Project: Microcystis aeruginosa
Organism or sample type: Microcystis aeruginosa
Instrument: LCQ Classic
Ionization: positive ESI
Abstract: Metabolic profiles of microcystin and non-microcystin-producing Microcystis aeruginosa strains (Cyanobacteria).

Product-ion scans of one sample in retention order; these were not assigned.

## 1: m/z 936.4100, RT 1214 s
658.005 999; 657.002 919; 656.057 226; 597.105 180; 659.059 127; 598.079 98; 525.234 41; 625.909 40

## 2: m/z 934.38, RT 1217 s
656.011 999; 654.993 777; 654.148 355; 656.998 198; 595.077 140; 596.059 56

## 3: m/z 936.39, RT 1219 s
658.021 999; 656.963 739; 656.029 395; 596.986 175; 659.059 169; 598.084 113

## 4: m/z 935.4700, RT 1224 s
656.001 999; 657.006 663; 657.971 405; 597.082 155; 654.825 154; 596.032 58; 595.098 52

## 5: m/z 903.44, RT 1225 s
625.074 999; 885.197 855; 537.114 178; 581.019 112; 607.273 87; 565.063 82; 886.172 76; 623.937 71; 521.222 53

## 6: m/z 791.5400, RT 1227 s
497.190 999; 535.209 199; 498.156 131; 639.290 80

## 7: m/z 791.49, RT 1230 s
497.153 999; 498.258 190; 535.083 152; 639.380 84; 789.559 74; 537.137 51; 693.170 51

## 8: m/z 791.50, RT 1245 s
497.300 999; 645.483 465; 441.736 440; 499.165 390; 525.312 217; 498.053 151

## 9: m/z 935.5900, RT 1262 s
659.193 999; 660.119 424; 679.212 344; 680.013 92; 656.076 85; 657.053 73; 886.208 48

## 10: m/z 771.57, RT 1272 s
495.159 999; 517.030 220; 496.201 154; 624.042 48

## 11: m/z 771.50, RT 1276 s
495.170 999; 495.866 108; 536.075 53; 517.923 41

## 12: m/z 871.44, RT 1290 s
593.157 999; 533.118 129; 592.265 108; 594.136 74

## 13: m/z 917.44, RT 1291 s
551.155 999; 639.226 467; 885.124 277; 552.209 272; 831.403 183; 363.866 173; 539.187 148; 578.806 129; 607.227 120; 899.316 115; 678.234 109; 640.113 100; 594.963 92; 830.292 79

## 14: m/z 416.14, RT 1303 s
323.989 999; 265.812 351; 221.101 317; 235.095 306; 401.204 254; 209.062 202; 197.198 190; 309.098 190; 387.919 186; 237.105 180; 211.102 162; 201.872 162; 335.925 144; 262.906 139

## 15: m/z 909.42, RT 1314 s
631.017 999; 632.011 182; 613.009 153; 587.200 52; 537.217 49

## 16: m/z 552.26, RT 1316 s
460.465 999; 534.837 945; 459.794 887; 328.971 812; 472.253 604; 439.138 589; 195.972 544; 336.111 499; 374.982 332; 238.981 313; 324.009 303; 161.205 280; 440.357 275; 431.948 261

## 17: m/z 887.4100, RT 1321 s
591.051 999; 609.133 579; 869.159 281; 607.074 205; 608.095 151; 868.388 84; 828.158 81; 421.194 65; 574.966 62; 531.199 61; 594.005 47; 870.520 45; 855.405 42; 660.988 42

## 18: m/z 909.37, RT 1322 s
631.012 999; 631.951 126; 613.224 118; 555.111 80; 587.051 73; 617.682 42; 612.597 42

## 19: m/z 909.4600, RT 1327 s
631.016 999; 632.021 235; 612.967 172; 587.140 142; 614.121 99; 537.225 82

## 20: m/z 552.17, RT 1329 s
472.196 999; 460.165 645; 279.042 558; 535.032 481; 336.138 345; 347.162 310; 407.116 295; 406.235 290; 197.123 267; 393.468 255; 199.123 230; 224.957 228; 183.880 207; 185.121 205

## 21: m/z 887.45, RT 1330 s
591.048 999; 887.453 397; 609.160 289; 869.174 254; 607.236 101; 593.055 74; 608.041 66; 575.154 55; 531.096 50; 612.434 48; 473.940 42

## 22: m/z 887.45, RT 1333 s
591.067 999; 609.146 476; 869.256 332; 606.990 224; 531.046 103; 608.227 97; 868.640 92; 533.154 78; 828.350 75; 610.159 57; 515.037 42; 593.101 40

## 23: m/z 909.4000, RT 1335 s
631.030 999; 632.087 153; 613.054 138; 587.243 56; 537.211 51

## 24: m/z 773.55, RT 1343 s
495.130 999; 519.205 218; 496.228 107

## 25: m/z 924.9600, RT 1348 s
923.313 999; 381.068 446; 428.930 420; 429.789 342; 379.172 233; 799.363 217; 821.286 217; 576.566 198; 549.100 162; 645.755 141; 865.094 126; 371.446 123; 717.169 117; 889.741 112

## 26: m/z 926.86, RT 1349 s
428.753 999; 890.379 792; 430.799 475; 925.311 352; 382.395 342; 355.788 263; 647.975 249; 367.684 220; 370.670 186; 585.038 145; 311.010 145; 591.483 124; 821.576 121; 326.085 113

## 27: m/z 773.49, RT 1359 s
497.330 999; 517.265 242; 498.288 76

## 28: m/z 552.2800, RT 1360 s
472.168 999; 336.058 369; 459.032 240; 460.268 204; 406.062 191; 380.154 93; 375.095 89; 366.203 86; 361.285 74; 535.186 73; 537.282 70; 340.058 66; 271.071 58; 458.156 57

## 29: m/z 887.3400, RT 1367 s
609.128 999; 591.079 701; 607.110 200; 869.071 191; 608.148 108

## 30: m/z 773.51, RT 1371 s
497.174 999; 517.144 223; 498.234 79

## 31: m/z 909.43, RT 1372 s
631.050 999; 632.092 176; 613.056 113; 587.192 47

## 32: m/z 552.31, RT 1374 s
472.123 999; 459.064 429; 406.161 385; 509.344 186; 335.968 164; 360.215 115; 204.992 112; 302.859 108; 537.105 96; 460.119 90; 353.007 86; 362.329 76; 322.129 66; 444.866 57

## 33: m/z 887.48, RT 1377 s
609.133 999; 591.042 450; 607.065 123; 608.054 92; 610.082 90; 531.080 62; 869.098 62

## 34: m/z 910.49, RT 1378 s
631.007 999; 632.063 481; 633.162 93; 613.171 67; 614.074 41

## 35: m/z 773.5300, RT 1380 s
497.165 999; 502.790 236; 240.994 100; 519.371 100; 518.049 93; 414.288 58; 612.211 55; 755.184 49; 517.316 44

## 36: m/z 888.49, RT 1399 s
609.132 999; 610.138 362; 591.060 136; 592.129 64; 869.085 43

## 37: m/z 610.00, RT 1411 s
354.793 999

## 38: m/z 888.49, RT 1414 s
609.111 999; 610.129 295; 591.094 185; 592.120 79; 869.085 70

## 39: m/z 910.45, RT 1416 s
631.051 999; 632.078 605; 633.044 127; 613.144 95

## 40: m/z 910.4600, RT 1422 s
631.066 999; 632.089 532; 629.793 116; 513.234 61; 626.297 55; 893.842 50

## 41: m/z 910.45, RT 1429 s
631.091 999; 632.033 521; 633.089 195; 511.555 117; 613.483 116; 629.943 82; 782.531 75; 537.185 74; 599.762 64; 622.969 58; 588.337 42

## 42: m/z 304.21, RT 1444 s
212.079 999; 91.058 236; 213.096 46

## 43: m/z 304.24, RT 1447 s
212.085 999; 91.098 263

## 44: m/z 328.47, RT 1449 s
286.230 999; 304.688 503

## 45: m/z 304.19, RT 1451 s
212.140 999; 91.061 160

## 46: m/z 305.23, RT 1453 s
212.104 999; 90.924 231; 213.095 113

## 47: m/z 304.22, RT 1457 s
212.075 999; 91.043 133

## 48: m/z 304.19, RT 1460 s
212.102 999; 213.065 124; 263.971 91; 279.039 61
